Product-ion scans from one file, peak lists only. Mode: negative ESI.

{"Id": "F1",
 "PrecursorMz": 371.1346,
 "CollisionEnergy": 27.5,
 "Mz": [371.135,137.023,93.033,59.012,71.013,101.023,85.028,113.023,73.028,123.044,83.013,89.023,153.055,136.016,95.013],
 "ab": [100,79,24,17,16,13,10,8,7,4,4,4,3,3,2]}

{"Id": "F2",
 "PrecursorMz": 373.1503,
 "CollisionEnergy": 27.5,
 "Mz": [71.013,101.023,59.013,373.150,85.028,113.023,73.028,211.097,89.023,161.045,83.013,196.074,181.050,99.008,55.018,95.013,137.023,57.033,72.992,87.008,119.034,151.039,163.040,159.029,58.005,125.023,358.127],
 "ab": [100,66,62,56,48,35,29,28,24,19,17,17,15,11,9,8,8,7,7,7,6,5,5,5,4,4,4]}

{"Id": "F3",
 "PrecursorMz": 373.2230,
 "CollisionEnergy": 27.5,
 "Mz": [71.013,101.023,59.013,85.028,113.023,161.045,73.028,373.223,83.013,99.008,89.023,159.029,55.018,95.013,57.033,72.992,87.007,143.034],
 "ab": [100,77,52,48,39,36,34,18,15,15,12,11,8,8,7,5,4,4]}

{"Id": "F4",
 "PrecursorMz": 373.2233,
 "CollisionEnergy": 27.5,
 "Mz": [71.013,101.023,59.013,113.023,161.045,85.028,73.028,89.023,373.221,83.013,99.008,159.029,95.013,57.033,119.034,55.018,72.992,143.034,87.008],
 "ab": [100,91,59,47,45,45,33,22,17,16,14,11,8,8,8,7,6,5,4]}

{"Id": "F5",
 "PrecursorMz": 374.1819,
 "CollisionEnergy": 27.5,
 "Mz": [59.013,71.013,101.023,89.023,61.987,113.023,73.028,85.028,57.033,87.007,161.045,119.034,102.019,221.066,374.185,95.013,357.263,83.013,99.008,60.016,194.117,58.005,86.032,72.992,341.038,77.988],
 "ab": [100,45,32,28,18,16,16,15,10,10,9,9,8,8,7,7,6,6,5,5,5,4,4,4,4,3]}

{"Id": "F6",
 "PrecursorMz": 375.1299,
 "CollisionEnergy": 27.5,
 "Mz": [85.028,191.019,57.033,147.029,129.018,59.013,71.013,87.008],
 "ab": [100,28,12,11,11,9,6,3]}

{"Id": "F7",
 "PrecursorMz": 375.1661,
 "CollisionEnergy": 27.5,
 "Mz": [59.013,375.166,71.013,89.023,101.023,85.028,119.034,113.023,357.155,161.045,72.992,73.028,83.013,179.056,95.013,58.005,57.033,191.019,87.007,143.034,129.018,111.008,153.018,191.056,213.056],
 "ab": [100,70,69,67,54,37,35,24,9,7,7,7,6,5,5,5,5,5,4,4,4,3,3,3,3]}

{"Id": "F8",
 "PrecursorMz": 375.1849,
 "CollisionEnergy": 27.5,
 "Mz": [359.154,291.091,360.155,292.092,159.084,375.186,161.063,357.140],
 "ab": [100,97,19,15,11,6,3,3]}

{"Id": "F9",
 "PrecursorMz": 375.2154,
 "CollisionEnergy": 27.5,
 "Mz": [293.212,278.113,95.049,59.013,315.194,246.124,294.216,195.138,223.132,279.116,275.202,338.122,61.987,164.047,75.007,336.712,288.951],
 "ab": [100,79,32,31,17,9,9,8,8,6,6,5,4,4,3,3,3]}

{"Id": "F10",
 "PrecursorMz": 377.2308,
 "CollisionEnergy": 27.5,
 "Mz": [295.228,277.217,171.102,317.210,59.013,377.231,296.231,278.221,361.200,318.211,172.105],
 "ab": [100,43,34,33,27,23,12,4,4,4,3]}

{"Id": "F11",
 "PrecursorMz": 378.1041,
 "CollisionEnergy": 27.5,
 "Mz": [61.987,82.096],
 "ab": [100,3]}

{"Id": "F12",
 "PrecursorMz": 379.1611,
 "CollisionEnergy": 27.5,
 "Mz": [59.013,379.161,89.023,71.013,101.023,199.097,155.107,149.045,119.034,113.023,99.008,85.028,191.056,73.028,131.034,137.096,301.071,179.056,217.107,331.118,72.992,58.005,247.118,181.086,83.049,87.007,143.034,161.045,83.013],
 "ab": [100,99,81,69,45,42,29,27,22,20,14,13,11,10,10,10,7,7,6,6,5,4,4,4,4,4,4,3,3]}

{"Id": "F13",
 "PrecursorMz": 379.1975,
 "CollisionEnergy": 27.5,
 "Mz": [59.013,379.198,101.023,71.013,85.028,113.023,73.028,89.023,319.176,161.045],
 "ab": [100,54,11,10,8,6,5,5,5,3]}

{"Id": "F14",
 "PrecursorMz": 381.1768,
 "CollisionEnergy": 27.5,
 "Mz": [249.134,101.060,101.023,71.013,381.177,59.013,115.075,73.028,85.028,113.023,161.045,89.023,83.013,279.109,135.065,99.008,250.137,55.017,119.034,143.070,95.013,57.033,125.023,87.008,159.029,297.119,75.007,111.008,131.034,143.034],
 "ab": [100,97,75,64,57,46,41,35,34,30,19,16,15,10,9,8,7,6,5,5,4,4,4,4,4,3,3,3,3,3]}

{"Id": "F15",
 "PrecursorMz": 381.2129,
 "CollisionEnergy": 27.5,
 "Mz": [59.013,321.192,71.013,161.044,101.023],
 "ab": [100,12,4,4,3]}

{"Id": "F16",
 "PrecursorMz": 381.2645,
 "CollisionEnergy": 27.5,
 "Mz": [59.013,78.958,217.001,381.267,96.958,351.259],
 "ab": [100,24,8,8,7,6]}

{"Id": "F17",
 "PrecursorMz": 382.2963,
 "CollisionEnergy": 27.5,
 "Mz": [59.013,71.013],
 "ab": [100,4]}

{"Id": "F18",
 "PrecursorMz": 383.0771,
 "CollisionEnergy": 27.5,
 "Mz": [121.028,383.077,313.072,339.087,311.093,295.061,191.034,225.055,59.013,122.032,181.065,251.071,71.013],
 "ab": [100,22,19,15,13,12,9,8,7,5,4,3,3]}

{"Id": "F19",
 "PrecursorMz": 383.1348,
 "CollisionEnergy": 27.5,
 "Mz": [145.029,383.135,117.034,163.039,146.032,119.049,59.013,71.013,101.023],
 "ab": [100,35,29,7,6,6,4,4,3]}

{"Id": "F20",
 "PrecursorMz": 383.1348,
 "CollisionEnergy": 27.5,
 "Mz": [99.008,68.997,89.023,59.013,71.013,73.028,119.034,113.023,101.023],
 "ab": [100,31,12,11,9,6,4,4,4]}

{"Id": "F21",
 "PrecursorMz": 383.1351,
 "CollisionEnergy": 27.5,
 "Mz": [383.135,137.023,93.033,71.013,101.023,59.013,203.107,85.028,145.029,113.023,101.060,73.028,179.070,136.076,95.013,121.028,57.033,89.023,71.049,99.007,136.016,138.027,178.087,83.013,117.033,83.049,179.034,108.021,127.002,163.039,119.049,135.044,177.054,161.045],
 "ab": [100,72,34,21,16,15,12,11,9,8,7,7,6,6,5,5,5,5,4,4,4,4,4,3,3,3,3,3,3,2,2,2,2,2]}

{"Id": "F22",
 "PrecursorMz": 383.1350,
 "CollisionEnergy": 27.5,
 "Mz": [145.029,383.135,117.034,163.039,119.049,146.032,59.013,71.013,101.023],
 "ab": [100,46,25,9,6,6,4,4,3]}

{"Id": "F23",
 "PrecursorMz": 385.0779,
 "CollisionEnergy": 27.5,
 "Mz": [85.028,191.019,57.033,129.018,209.030,147.029,59.013,134.036,71.013],
 "ab": [100,25,12,9,9,8,7,5,4]}

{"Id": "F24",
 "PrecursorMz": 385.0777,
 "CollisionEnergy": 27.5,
 "Mz": [85.028,191.019,57.033,129.018,209.030,59.013,147.029,134.036,71.013],
 "ab": [100,24,14,10,10,9,9,5,4]}

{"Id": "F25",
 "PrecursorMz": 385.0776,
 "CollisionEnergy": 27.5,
 "Mz": [85.028,191.019,57.033,209.030,59.012,147.029,129.018,71.013,134.036,174.016],
 "ab": [100,25,15,14,11,9,7,5,5,4]}

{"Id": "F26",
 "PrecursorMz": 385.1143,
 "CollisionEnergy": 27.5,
 "Mz": [385.114,174.016,325.092,295.082,175.024,85.028,115.003,87.008,267.088,71.013,223.061,239.092,59.012,75.008,209.081,83.013,72.992,73.028],
 "ab": [100,78,12,10,9,8,7,5,5,4,4,4,4,3,3,3,2,2]}

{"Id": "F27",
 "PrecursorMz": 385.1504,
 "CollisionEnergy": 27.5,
 "Mz": [59.013,137.023,165.018,163.076,148.052,125.024,150.032,247.097,123.044,153.055,164.011,367.118,179.034,229.087,175.076,83.013,109.028,167.034,201.092,71.013,187.076,87.008,121.029,172.052,174.032,203.070],
 "ab": [100,51,27,26,21,13,10,10,9,8,6,6,5,5,5,5,4,4,4,3,3,3,3,3,3,3]}

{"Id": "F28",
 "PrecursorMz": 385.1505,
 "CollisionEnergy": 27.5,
 "Mz": [59.013,71.013,101.023],
 "ab": [100,3,3]}

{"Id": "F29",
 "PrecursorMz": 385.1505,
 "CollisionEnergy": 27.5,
 "Mz": [59.013,137.024],
 "ab": [100,4]}

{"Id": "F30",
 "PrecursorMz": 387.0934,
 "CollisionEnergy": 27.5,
 "Mz": [191.055,93.033,85.028,137.023,59.013,151.039,225.076,173.045,71.013,123.044,87.007,108.021,125.023,89.023,121.028,101.023,113.023,192.058,72.992,111.044,195.029,61.987,133.029,109.028,75.007,163.112,73.028,343.073,127.039],
 "ab": [100,40,24,22,20,20,17,14,11,10,9,6,6,6,6,6,6,6,6,5,5,5,5,4,4,4,4,4,3]}

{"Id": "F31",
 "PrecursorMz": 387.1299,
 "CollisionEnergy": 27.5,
 "Mz": [192.042,207.066,59.013,177.019,71.013,191.056,89.023,137.023,93.033,101.023,85.028,113.024,119.034,387.129,151.039,149.024,123.044,208.069,225.077,121.028,72.992,95.012,73.028,83.013,173.045,193.046,108.021,61.987,125.023,87.007,123.007,67.018,199.090,372.347],
 "ab": [100,96,94,71,48,44,33,32,31,27,23,16,14,14,10,9,8,8,7,7,7,6,5,5,5,5,5,4,4,4,4,4,3,3]}

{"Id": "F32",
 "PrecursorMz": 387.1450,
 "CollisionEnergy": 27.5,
 "Mz": [289.072,387.145,109.028,245.082,123.044,203.071,125.023,343.119,205.050,151.039,137.023,97.028,290.075,161.060,179.034,165.019,187.040,149.024,121.028,188.047,139.039,83.013,59.013,175.039,95.049,221.082,57.033,159.044,164.011],
 "ab": [100,46,30,21,18,17,16,13,12,11,11,9,9,7,6,6,6,5,5,5,4,4,4,4,4,4,3,3,3]}

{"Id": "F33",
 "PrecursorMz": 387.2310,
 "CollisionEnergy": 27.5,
 "Mz": [59.012,70.019,71.013,158.816,245.848,64.058,184.854,203.103,124.076],
 "ab": [100,87,53,29,26,26,25,24,23]}

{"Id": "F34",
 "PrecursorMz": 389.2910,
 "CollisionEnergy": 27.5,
 "Mz": [59.013,80.964,255.232,184.922,386.359,218.261,305.225,234.927],
 "ab": [100,12,10,5,5,5,5,4]}

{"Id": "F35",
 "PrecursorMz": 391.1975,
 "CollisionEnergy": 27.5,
 "Mz": [59.013,71.013,89.023,331.175,101.023,119.034],
 "ab": [100,5,5,4,3,3]}

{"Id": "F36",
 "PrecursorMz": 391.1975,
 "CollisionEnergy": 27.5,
 "Mz": [59.013,89.023,71.013,101.023,113.023,331.176,119.034,161.045,179.055,85.028],
 "ab": [100,20,18,13,9,9,9,8,5,5]}

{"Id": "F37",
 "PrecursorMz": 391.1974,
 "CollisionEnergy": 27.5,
 "Mz": [59.013,89.023,71.013,101.023],
 "ab": [100,6,5,3]}

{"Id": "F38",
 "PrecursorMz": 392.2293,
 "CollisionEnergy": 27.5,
 "Mz": [61.987,59.013,71.013,89.023,113.024,101.023,60.016,96.959,85.028,241.901,242.108,147.123,150.862,162.048,310.283],
 "ab": [100,79,18,14,12,12,10,8,7,7,6,5,5,5,5]}

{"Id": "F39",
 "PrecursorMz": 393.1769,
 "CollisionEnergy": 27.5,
 "Mz": [89.023,59.013,71.013,149.045,131.034,101.023,191.055,85.028,113.023,73.028,87.008,119.034,393.177,72.992,58.005,83.013],
 "ab": [100,95,78,52,44,40,19,14,13,12,10,9,8,6,4,4]}

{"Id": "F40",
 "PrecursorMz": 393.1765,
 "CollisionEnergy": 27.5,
 "Mz": [89.023,59.013,71.013,149.045,101.023,99.008,393.176,113.023,131.034,119.034,73.028,191.055,85.028,179.055,161.045,125.023,72.992,87.008],
 "ab": [100,87,67,39,37,21,17,17,16,16,14,11,10,8,5,5,4,3]}

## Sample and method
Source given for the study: Cinnamomum camphora
Instrument: Q Exactive
Study: Reference metabolome of Cinnamomum camphora, several tissues, redundant spectra removed
